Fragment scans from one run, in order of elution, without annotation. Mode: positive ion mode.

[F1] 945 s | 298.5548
VS, above 70% of base peak: m/z 279.0725
S, 30-70%: m/z 134.0524 192.9910 197.1753 198.9280 238.3031 253.2163 261.1927
M, 10-30%: m/z 186.9911 219.2089 231.2405 241.0551 257.0530 270.2711

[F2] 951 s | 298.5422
VS, above 70% of base peak: m/z 279.1766 281.1814
S, 30-70%: m/z 153.0531 154.0843 161.0530 179.1781 280.0332
M, 10-30%: m/z 208.8968 228.0529 230.9904 244.1780 251.1366 280.2466 280.8346

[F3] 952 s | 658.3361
VS, above 70% of base peak: m/z 309.3015 459.2390 646.2971
S, 30-70%: m/z 233.1917 433.2122 467.2902 505.3880 568.5948 638.5893 639.4385 640.3694 641.3292 646.0729 646.9514

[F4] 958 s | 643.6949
VS, above 70% of base peak: m/z 309.2455 631.1770 631.6704
S, 30-70%: m/z 233.1035 234.1320 291.1885 407.0493 447.2688 540.7194 541.3769 556.2571 598.8682 621.3296 625.2507

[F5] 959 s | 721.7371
VS, above 70% of base peak: m/z 676.4769
S, 30-70%: m/z 233.0172 233.2226 291.1022 349.0801 431.1446 432.0696 540.3176 543.1668 580.7760 606.2682 616.2291 677.3693 682.0572

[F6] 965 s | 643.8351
VS, above 70% of base peak: m/z 233.1803 309.2739
S, 30-70%: m/z 599.1385 625.3805 631.2394 631.5566
M, 10-30%: m/z 291.2287 447.2744 483.2480 493.4590 505.2802 556.4208 608.7357 631.8678

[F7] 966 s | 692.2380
VS, above 70% of base peak: m/z 233.1255 323.2526
S, 30-70%: m/z 291.2177 309.1931 349.1496 502.2520 523.2780 620.4283 621.2874 646.4241 656.4699 674.2550
M, 10-30%: m/z 508.5978 550.3351

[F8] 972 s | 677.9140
VS, above 70% of base peak: m/z 665.3854
S, 30-70%: m/z 232.9979 657.2542
M, 10-30%: m/z 290.8381 319.8707 349.1227 464.7821 465.2598 469.3447 504.3120 536.2947 541.1846 614.3033 665.6855

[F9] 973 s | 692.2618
VS, above 70% of base peak: m/z 233.1292
S, 30-70%: m/z 283.3085 323.3297 407.0087 424.1915 499.2498 513.1761 578.2489 612.7775 622.8914 638.9092 660.2969 667.6647
M, 10-30%: m/z 465.2652

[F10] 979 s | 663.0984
VS, above 70% of base peak: m/z 551.2717 607.3120
S, 30-70%: m/z 552.3500
M, 10-30%: m/z 233.1407 309.2547 389.1811 495.3071 496.2406 551.4109 599.2938 608.2908 621.3895 650.7057
W, below 10%: m/z 348.7333

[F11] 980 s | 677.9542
VS, above 70% of base peak: m/z 661.4099 665.5517 666.1795
S, 30-70%: m/z 232.9629 309.1923 353.1439 473.6608 474.8701 476.3924 524.6478 541.1904 561.3085 585.3638 590.7410

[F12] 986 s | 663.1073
VS, above 70% of base peak: m/z 551.2557 607.3239
S, 30-70%: m/z 233.1331 357.7561 495.2661 552.3000 608.2820 650.8530
M, 10-30%: m/z 291.1163 483.2952 496.2144 505.3428 540.8629 541.2209

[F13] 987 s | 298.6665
VS, above 70% of base peak: m/z 161.0845 179.2088 268.2090 279.2383
S, 30-70%: m/z 153.0831 157.0842 184.1286 199.2406 207.1778 239.1152 242.1779 262.1153 281.0533 282.1469

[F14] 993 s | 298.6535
VS, above 70% of base peak: m/z 245.2405 268.1158
S, 30-70%: m/z 107.1466 133.0868 184.1467 203.0028 242.2408 270.2492 279.0893
M, 10-30%: m/z 130.0510 133.9904 135.1779 199.1105 255.0205

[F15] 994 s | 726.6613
VS, above 70% of base peak: m/z 681.3918
S, 30-70%: m/z 682.4054
M, 10-30%: m/z 233.1443 234.0751 291.1298 541.3130 557.2745 690.3712 696.3487 701.8620
W, below 10%: m/z 347.1748 528.2037 636.4763 687.9285

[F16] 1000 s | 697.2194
VS, above 70% of base peak: m/z 233.0825 681.3842
S, 30-70%: m/z 328.0033 353.2242 407.1402 505.3500 602.4197 607.3395 665.3588 679.3356
M, 10-30%: m/z 261.8616 311.2051 527.4859 591.1398

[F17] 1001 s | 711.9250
VS, above 70% of base peak: m/z 664.4280
S, 30-70%: m/z 233.1109 291.1074 347.1157 460.4332 474.2816 482.3544 483.3189 621.2708 650.9246 692.4394 699.5847
M, 10-30%: m/z 290.8804 505.3072

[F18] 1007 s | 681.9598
VS, above 70% of base peak: m/z 233.1251
S, 30-70%: m/z 407.1544 425.2133 466.1987 482.9452 483.2863 498.3074 540.2278 541.2914 614.3644 616.3705 663.3217 670.6709
M, 10-30%: m/z 635.3657

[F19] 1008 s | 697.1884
VS, above 70% of base peak: m/z 233.1305
S, 30-70%: m/z 291.1149 411.3366 445.2413 495.6621 539.8336 541.2527 635.3048 656.3589 679.3889
M, 10-30%: m/z 367.3438 425.3036 487.2262 519.2958

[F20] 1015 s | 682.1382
VS, above 70% of base peak: m/z 233.1591 328.7581
S, 30-70%: m/z 407.2934 445.0359 445.6913 474.2727 540.6569 541.1155 598.1926 609.3556 614.2148 663.3205 670.7057 672.1351

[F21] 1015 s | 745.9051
VS, above 70% of base peak: m/z 425.2801 523.0984
S, 30-70%: m/z 233.1204 291.2110 498.3284 540.6907 563.2968 570.3077 585.4260 616.3652 638.2121 643.3395 690.3748 732.4938

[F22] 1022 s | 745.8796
VS, above 70% of base peak: m/z 233.1535 349.0974 465.1927 498.2849 633.3344 695.2963
S, 30-70%: m/z 406.9994 423.7369 547.1754 548.1634 574.2697 614.1935 673.3622 685.6786

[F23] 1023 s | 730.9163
VS, above 70% of base peak: m/z 233.1140 309.1456
S, 30-70%: m/z 291.1166 337.1177 349.6509 377.9284 483.2721 502.5275 523.9183 646.3405 656.3040 656.7104 708.3146 715.3681

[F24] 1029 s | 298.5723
VS, above 70% of base peak: m/z 279.1958 281.2274
S, 30-70%: m/z 129.1468 213.1469 235.0845 238.2091 256.2719 263.1157 281.0243
M, 10-30%: m/z 157.0845 176.0223 214.1155 219.1776 257.1459

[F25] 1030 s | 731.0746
VS, above 70% of base peak: m/z 233.1562 367.2458 647.3607
S, 30-70%: m/z 248.1801 308.2833 406.9294 472.9586 496.8657 579.4281 622.2728 679.3714 691.8329 698.1467 705.1524

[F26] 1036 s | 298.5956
VS, above 70% of base peak: m/z 253.0036
S, 30-70%: m/z 128.1156 184.0996 184.9553 193.2128 221.0844 239.2407 267.2188 268.1318 280.9919
M, 10-30%: m/z 134.9597 190.8969 261.2094 281.1556

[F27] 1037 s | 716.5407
VS, above 70% of base peak: m/z 233.1214 291.1328 541.3224 657.3972
S, 30-70%: m/z 349.2596 367.1896 406.8611 408.7065 465.9986 542.6797 563.2711 614.3809 701.4547 704.2993

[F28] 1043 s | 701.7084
VS, above 70% of base peak: m/z 233.1772 291.0486 407.2219 541.2055 616.4012
S, 30-70%: m/z 429.3234 445.1642 483.2090 503.1086 519.2699 558.3491 563.3329 598.3840 599.2462

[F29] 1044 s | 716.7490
VS, above 70% of base peak: m/z 233.1642
S, 30-70%: m/z 291.1902 322.2579 329.1619 565.6162 629.2607 637.7789 686.3179 688.5194 707.6169
M, 10-30%: m/z 406.9956 465.2399 701.3300 702.2408

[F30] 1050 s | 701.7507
VS, above 70% of base peak: m/z 233.1567
S, 30-70%: m/z 290.9882 349.1747 367.1325 425.2942 432.0333 473.4824 502.6547 556.3212 569.3985 597.7419 615.3847 616.3548 679.4327

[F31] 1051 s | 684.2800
VS, above 70% of base peak: m/z 429.0254
S, 30-70%: m/z 430.0444
M, 10-30%: m/z 355.0443
W, below 10%: m/z 268.9615 324.8676 356.0853 358.9466

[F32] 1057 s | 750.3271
VS, above 70% of base peak: m/z 709.3535
S, 30-70%: m/z 233.1185
M, 10-30%: m/z 291.1432 455.2348 463.9286 517.7661 541.3538 542.2354 563.2086 619.3075 664.8605 672.4004 674.4064 737.3984

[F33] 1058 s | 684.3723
VS, above 70% of base peak: m/z 429.0574
M, 10-30%: m/z 355.0226 430.0157
W, below 10%: m/z 268.9958 324.9609 355.9823 358.9537 359.8972

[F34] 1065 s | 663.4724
VS, above 70% of base peak: m/z 607.3044
S, 30-70%: m/z 551.2773 552.2297 608.2971
M, 10-30%: m/z 495.2940 496.2062 551.4136
W, below 10%: m/z 489.3061 516.2554 523.5872 543.4429 640.7102 643.3605 647.3487

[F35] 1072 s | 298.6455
VS, above 70% of base peak: m/z 133.1038 177.1284 219.0233 252.8675 280.9141
S, 30-70%: m/z 187.0019 212.9105 250.8231 273.7658 274.1794 279.2331 281.1431 293.6782
M, 10-30%: m/z 288.0966

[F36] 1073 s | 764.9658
VS, above 70% of base peak: m/z 748.3736
S, 30-70%: m/z 233.1177 365.9913 474.2214 577.3759 606.8287 621.4282 644.3876 663.2933 674.5411 706.3240 743.4177 749.4717 752.3989

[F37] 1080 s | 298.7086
VS, above 70% of base peak: m/z 185.9443
S, 30-70%: m/z 184.1355 252.2464 263.1315 273.7327 275.7667 279.2234 280.1611 281.0726
M, 10-30%: m/z 133.1063 186.8656 237.2408 241.1573 287.2448

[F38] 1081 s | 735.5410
VS, above 70% of base peak: m/z 233.1379 291.1610 547.2737 717.1166 717.5783 724.4920
S, 30-70%: m/z 269.9489 347.0587 498.3568 676.1488 706.6469 715.3604 716.1991 718.4407

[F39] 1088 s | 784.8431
VS, above 70% of base peak: m/z 287.2095 300.0536 615.8167 693.4532 745.7131 764.4470 765.8123 767.3519
S, 30-70%: m/z 599.4502 685.3173 736.4827 761.4824 765.3022 782.4301

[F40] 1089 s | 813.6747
VS, above 70% of base peak: m/z 732.4611 765.3102 767.4069
S, 30-70%: m/z 524.1782 712.4106 733.4853 765.6556 766.5458 777.4951 778.5062 791.0483 794.2879 795.2432 800.2689

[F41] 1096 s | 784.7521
VS, above 70% of base peak: m/z 683.4522 685.4300 736.5554 737.3462 739.3652 756.7095
S, 30-70%: m/z 402.0849 631.7094 684.4410 737.8260 738.3644 738.6674 761.7609 764.6223

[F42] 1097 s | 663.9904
VS, above 70% of base peak: m/z 543.3442 607.3123
S, 30-70%: m/z 551.2455 552.2749
M, 10-30%: m/z 495.1984 496.2602 544.3563 608.2804
W, below 10%: m/z 553.7768 594.6776 608.4825 616.0192 618.5649 647.4386

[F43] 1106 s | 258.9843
VS, above 70% of base peak: m/z 235.8122
S, 30-70%: m/z 173.9709 216.9828 233.8586 239.9632 241.7631
M, 10-30%: m/z 100.0619 200.2119 212.8986 230.2426 236.2655 238.0033 239.1048 241.0462

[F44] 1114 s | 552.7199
VS, above 70% of base peak: m/z 361.8661
M, 10-30%: m/z 473.2109 489.6665 491.2970 491.9788 493.0133 493.7919 494.7637 508.0663 523.0502 523.3846 523.6151 524.1103
W, below 10%: m/z 490.8373

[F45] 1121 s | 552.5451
VS, above 70% of base peak: m/z 361.8734
M, 10-30%: m/z 359.8036 362.8894 474.4870 491.1802 491.9110 492.5996 493.0515 523.0765 523.3892
W, below 10%: m/z 471.5746 492.1470 522.6372 523.7886

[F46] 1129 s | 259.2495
VS, above 70% of base peak: m/z 235.8504
S, 30-70%: m/z 173.9823 241.7953
M, 10-30%: m/z 173.1075 184.0302 187.1237 192.8967 212.2588 213.0290 214.1694 216.9665 229.2095 234.9793 239.1627

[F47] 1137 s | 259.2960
VS, above 70% of base peak: m/z 235.8213
S, 30-70%: m/z 173.9651
M, 10-30%: m/z 186.9621 212.9878 216.9132 234.8573 236.7819 239.1363 239.9258 240.9861 241.7875 254.7959
W, below 10%: m/z 163.1331 242.8971

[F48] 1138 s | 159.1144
VS, above 70% of base peak: m/z 140.9591 141.8910 149.8836
S, 30-70%: m/z 107.9206 136.0531 139.9508
M, 10-30%: m/z 114.9052 115.0863

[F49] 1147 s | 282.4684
VS, above 70% of base peak: m/z 265.2214
S, 30-70%: m/z 245.2108 247.2497 263.1917
M, 10-30%: m/z 111.0740 128.1447 135.1325 141.0408 163.1671 185.1848 241.8407 263.9905 264.8437 266.1644

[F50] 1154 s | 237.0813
VS, above 70% of base peak: m/z 118.0464
M, 10-30%: m/z 177.1662 189.0698 195.0181 203.1155 207.0873 217.1378 218.1199 219.1628
W, below 10%: m/z 107.9570 150.0248 177.9283 213.8924 216.7719

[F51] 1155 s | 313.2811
VS, above 70% of base peak: m/z 109.1248 212.1081 257.2229 275.7750 295.1961
S, 30-70%: m/z 151.0222 181.1156 187.1155 194.9591 219.1757 239.0501 265.8031 292.1477 308.1470

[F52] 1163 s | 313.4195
VS, above 70% of base peak: m/z 257.2701
S, 30-70%: m/z 137.1210 165.1453 221.1784 289.8379 296.0706 309.7547
M, 10-30%: m/z 109.1434 196.1155 201.1155 215.0843 249.9605 295.2619 308.8029

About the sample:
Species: Fungi
MS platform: amaZon X
Preparation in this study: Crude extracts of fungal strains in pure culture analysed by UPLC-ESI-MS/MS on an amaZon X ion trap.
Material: crude extract of pure fungal culture
Method: UPLC-ESI-MS/MS, amaZon X
Setting: root endosphere isolate
Study: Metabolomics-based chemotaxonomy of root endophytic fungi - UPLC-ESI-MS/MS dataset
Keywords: Endophytes, Fungi
